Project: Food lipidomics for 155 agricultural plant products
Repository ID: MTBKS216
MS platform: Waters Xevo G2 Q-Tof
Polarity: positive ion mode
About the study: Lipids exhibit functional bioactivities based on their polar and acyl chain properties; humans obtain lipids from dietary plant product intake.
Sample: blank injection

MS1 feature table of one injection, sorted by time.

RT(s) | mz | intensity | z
677 | 155.118 | 3.8e2 | -
677 | 219.175 | 2.7e2 | -
677 | 111.090 | 2.5e2 | -
677 | 142.121 | 4.3e2 | -
677 | 226.185 | 2.4e2 | -
678 | 206.156 | 2.5e2 | -
678 | 207.158 | 2.1e2 | -
678 | 187.127 | 2.2e2 | -
678 | 165.138 | 1.8e2 | -
678 | 392.284 | 4.7e2 | -
679 | 129.104 | 3.6e2 | -
679 | 114.091 | 2.8e2 | -
679 | 279.096 | 2.4e2 | -
679 | 217.110 | 1.8e2 | -
679 | 822.745 | 1.6e2 | -
679 | 142.125 | 3.3e2 | -
679 | 153.131 | 3.0e2 | -
679 | 137.111 | 3.2e2 | -
679 | 1597.495 | 2.0e2 | -
680 | 137.104 | 2.4e2 | -
680 | 183.150 | 5.5e2 | -
680 | 139.123 | 4.7e2 | -
680 | 156.138 | 3.6e2 | -
680 | 517.297 | 2.5e2 | -
681 | 428.384 | 1.8e2 | -
681 | 450.354 | 3.0e2 | -
681 | 209.081 | 2.0e2 | -
681 | 279.169 | 4.2e2 | -
681 | 237.174 | 2.8e2 | -
682 | 128.112 | 2.0e2 | -
682 | 392.287 | 4.9e2 | -
682 | 183.155 | 4.4e2 | -
682 | 128.104 | 3.4e2 | -
682 | 315.262 | 2.9e2 | -
682 | 399.345 | 1.7e2 | -
682 | 155.116 | 2.6e2 | -
682 | 125.110 | 2.5e2 | -
683 | 209.083 | 3.9e2 | -
683 | 125.106 | 3.2e2 | -
683 | 139.051 | 3.1e2 | -
683 | 158.156 | 2.0e2 | -
683 | 824.762 | 1.7e2 | -
683 | 146.119 | 1.6e2 | -
683 | 279.158 | 4.2e2 | -
683 | 338.336 | 3.4e2 | -
683 | 301.215 | 3.3e2 | -
683 | 199.167 | 2.8e2 | -
683 | 263.200 | 2.5e2 | -
684 | 167.037 | 3.7e2 | -
684 | 137.108 | 3.4e2 | -
684 | 1596.485 | 1.7e2 | -
684 | 392.274 | 4.4e2 | -
684 | 338.346 | 4.0e2 | -
684 | 183.104 | 2.0e2 | -
685 | 151.120 | 5.6e2 | -
685 | 450.349 | 3.9e2 | -
685 | 371.314 | 1.8e2 | -
686 | 129.102 | 3.2e2 | -
686 | 199.171 | 2.5e2 | -
686 | 165.140 | 1.6e2 | -
687 | 279.162 | 4.8e2 | -
687 | 139.127 | 3.0e2 | -
687 | 251.188 | 2.0e2 | -
687 | 167.036 | 4.1e2 | -
687 | 199.166 | 1.7e2 | -
687 | 149.020 | 3.5e2 | -
687 | 137.106 | 3.0e2 | -
687 | 403.231 | 1.6e2 | -
688 | 155.119 | 3.8e2 | -
688 | 301.217 | 4.1e2 | -
688 | 151.131 | 2.2e2 | -
688 | 338.336 | 2.6e2 | -
688 | 191.073 | 1.7e2 | -
688 | 139.121 | 5.3e2 | -
688 | 151.125 | 3.9e2 | -
688 | 427.388 | 3.1e2 | -
688 | 137.109 | 2.7e2 | -
689 | 156.143 | 2.1e2 | -
689 | 251.129 | 2.0e2 | -
689 | 167.038 | 4.2e2 | -
689 | 111.116 | 2.0e2 | -
689 | 810.752 | 2.4e2 | -
689 | 171.148 | 5.1e2 | -
689 | 450.349 | 2.3e2 | -
689 | 183.103 | 1.7e2 | -
690 | 167.110 | 2.2e2 | -
690 | 217.111 | 1.7e2 | -
690 | 427.381 | 4.5e2 | -
690 | 156.136 | 2.9e2 | -
690 | 392.287 | 4.4e2 | -
690 | 111.094 | 3.4e2 | -
690 | 142.122 | 2.8e2 | -
691 | 248.161 | 2.3e2 | -
691 | 199.171 | 3.1e2 | -
691 | 129.103 | 3.0e2 | -
691 | 155.113 | 2.4e2 | -
691 | 156.142 | 2.4e2 | -
691 | 114.092 | 1.9e2 | -
692 | 392.280 | 4.0e2 | -
692 | 151.122 | 5.8e2 | -
692 | 301.214 | 4.1e2 | -
692 | 151.127 | 3.6e2 | -
692 | 209.076 | 1.8e2 | -
693 | 195.127 | 2.1e2 | -
693 | 219.180 | 2.0e2 | -
693 | 237.181 | 2.9e2 | -
693 | 1596.529 | 2.4e2 | 1
693 | 206.152 | 2.3e2 | -
694 | 285.218 | 2.0e2 | -
694 | 155.117 | 4.8e2 | -
694 | 265.141 | 3.0e2 | -
694 | 167.029 | 1.7e2 | -
695 | 142.125 | 3.0e2 | -
695 | 279.165 | 2.8e2 | -
695 | 450.352 | 4.2e2 | -
695 | 198.161 | 2.4e2 | -
695 | 153.129 | 2.0e2 | -
695 | 114.090 | 3.5e2 | -
695 | 219.169 | 2.1e2 | -
696 | 114.093 | 1.8e2 | -
696 | 301.218 | 5.0e2 | -
696 | 158.150 | 1.8e2 | -
696 | 139.127 | 3.1e2 | -
696 | 251.126 | 2.2e2 | -
696 | 436.338 | 2.1e2 | -
697 | 155.126 | 2.7e2 | -
697 | 207.152 | 3.0e2 | -
697 | 279.160 | 2.2e2 | -
698 | 155.120 | 3.7e2 | -
698 | 301.207 | 2.1e2 | -
698 | 151.100 | 1.7e2 | -
698 | 128.104 | 4.6e2 | -
698 | 207.162 | 1.8e2 | -
699 | 195.117 | 3.6e2 | -
699 | 338.346 | 3.6e2 | -
699 | 428.381 | 2.4e2 | -
699 | 199.174 | 3.1e2 | -
699 | 158.155 | 2.4e2 | -
699 | 427.387 | 4.7e2 | -
699 | 156.139 | 2.7e2 | -
699 | 165.140 | 1.8e2 | -
700 | 167.034 | 3.6e2 | -
700 | 157.138 | 2.9e2 | -
700 | 207.175 | 2.2e2 | -
700 | 517.306 | 1.6e2 | -
701 | 139.127 | 3.4e2 | -
701 | 450.360 | 2.3e2 | -
701 | 129.102 | 2.2e2 | -
701 | 191.069 | 1.6e2 | -
701 | 251.186 | 1.9e2 | -
701 | 265.146 | 1.7e2 | -
701 | 155.119 | 3.9e2 | -
701 | 114.091 | 2.1e2 | -
701 | 129.107 | 2.0e2 | -
702 | 195.123 | 3.8e2 | -
702 | 427.376 | 3.7e2 | -
702 | 209.085 | 2.7e2 | -
702 | 301.216 | 4.2e2 | -
702 | 185.118 | 3.0e2 | -
702 | 231.158 | 4.4e2 | -
702 | 371.313 | 2.2e2 | -
702 | 130.046 | 2.2e2 | -
703 | 139.120 | 2.9e2 | -
703 | 301.223 | 2.8e2 | -
703 | 207.159 | 4.1e2 | -
703 | 158.157 | 2.7e2 | -
703 | 191.063 | 1.9e2 | -
703 | 824.779 | 1.7e2 | -
703 | 128.108 | 5.4e2 | -
704 | 167.037 | 3.1e2 | -
704 | 251.182 | 2.2e2 | -
704 | 155.122 | 3.0e2 | -
704 | 392.287 | 5.4e2 | -
704 | 403.220 | 3.0e2 | -
704 | 143.117 | 1.8e2 | -
704 | 251.125 | 1.6e2 | -
704 | 428.377 | 2.9e2 | -
704 | 237.116 | 2.2e2 | -
705 | 183.152 | 5.3e2 | -
705 | 279.165 | 4.0e2 | -
705 | 427.368 | 3.6e2 | -
705 | 338.346 | 2.0e2 | -
705 | 139.126 | 4.7e2 | -
705 | 156.139 | 3.6e2 | -
705 | 125.109 | 3.0e2 | -
705 | 326.373 | 1.8e2 | -
706 | 167.110 | 4.0e2 | -
706 | 129.101 | 3.0e2 | -
706 | 199.170 | 2.9e2 | -
706 | 219.174 | 2.1e2 | -
707 | 111.090 | 2.7e2 | -
708 | 151.125 | 6.0e2 | -
708 | 137.107 | 3.5e2 | -
708 | 128.113 | 2.6e2 | -
708 | 128.107 | 5.6e2 | -
708 | 419.313 | 4.3e2 | -
708 | 171.150 | 4.2e2 | -
709 | 301.218 | 4.5e2 | -
709 | 209.079 | 2.7e2 | -
709 | 237.114 | 2.6e2 | -
